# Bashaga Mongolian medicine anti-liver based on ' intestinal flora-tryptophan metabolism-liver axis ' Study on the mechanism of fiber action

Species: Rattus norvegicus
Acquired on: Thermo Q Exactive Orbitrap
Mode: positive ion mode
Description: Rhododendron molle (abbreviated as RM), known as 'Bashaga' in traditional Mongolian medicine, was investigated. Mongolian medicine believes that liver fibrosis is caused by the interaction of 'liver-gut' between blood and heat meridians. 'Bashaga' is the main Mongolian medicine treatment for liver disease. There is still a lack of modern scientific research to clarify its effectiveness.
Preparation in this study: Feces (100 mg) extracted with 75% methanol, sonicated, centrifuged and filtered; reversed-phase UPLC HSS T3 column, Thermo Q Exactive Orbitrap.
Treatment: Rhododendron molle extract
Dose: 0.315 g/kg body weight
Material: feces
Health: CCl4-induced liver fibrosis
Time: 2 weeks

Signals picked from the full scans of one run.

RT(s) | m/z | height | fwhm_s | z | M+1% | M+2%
451 | 393.3150 | 1.2e6 | 9 | - | - | -
451 | 488.3733 | 1.1e6 | 9 | - | - | -
451 | 421.3095 | 1.0e6 | 9 | - | - | -
451 | 353.2664 | 9.4e5 | 9 | - | - | -
451 | 326.3779 | 9.2e5 | 11 | - | - | -
451 | 479.3129 | 7.8e5 | 9 | - | - | -
451 | 381.3149 | 6.4e5 | 13 | - | - | -
451 | 311.2214 | 6.4e5 | 17 | - | - | -
451 | 371.2944 | 6.2e5 | 9 | - | - | -
451 | 309.6823 | 5.4e5 | 7 | - | - | -
451 | 245.2261 | 5.2e5 | 11 | - | - | -
451 | 330.3364 | 4.9e5 | 17 | - | - | -
451 | 167.0129 | 4.8e5 | 46 | - | - | -
451 | 625.4644 | 4.3e5 | 9 | - | - | -
451 | 331.2841 | 4.0e5 | 17 | - | - | -
451 | 603.4826 | 3.4e5 | 9 | - | - | -
451 | 197.0961 | 3.3e5 | 9 | - | - | -
451 | 217.1586 | 3.1e5 | 34 | - | - | -
453 | 401.3415 | 1.9e6 | 9 | 1 | 27 | -
453 | 425.3414 | 1.9e6 | 11 | 1 | 46 | -
453 | 522.3579 | 1.8e6 | 9 | 1 | 39 | -
453 | 455.3154 | 1.2e6 | 11 | 1 | 37 | -
453 | 562.3500 | 6.3e5 | 7 | - | - | -
453 | 504.3471 | 6.0e5 | 9 | 1 | 51 | -
453 | 419.3522 | 5.7e5 | 9 | - | - | -
453 | 441.3009 | 5.0e5 | 34 | - | - | -
453 | 563.3550 | 3.8e5 | 13 | - | - | -
453 | 195.0806 | 3.1e5 | 17 | - | - | -
453 | 449.3263 | 2.5e5 | 20 | - | - | -
453 | 184.0030 | 2.4e5 | 44 | - | - | -
453 | 348.3262 | 2.4e5 | 9 | - | - | -
453 | 125.9864 | 2.4e5 | 44 | - | - | -
453 | 689.3994 | 2.2e5 | 48 | - | - | -
453 | 309.2422 | 2.0e5 | 13 | - | - | -
455 | 417.3362 | 1.9e6 | 11 | 1 | 25 | -
455 | 496.3396 | 1.8e6 | 11 | - | - | -
455 | 462.2976 | 8.5e5 | 9 | - | - | -
455 | 407.3306 | 7.4e5 | 11 | - | - | -
455 | 401.2873 | 4.5e5 | 17 | - | - | -
455 | 367.2995 | 3.8e5 | 9 | - | - | -
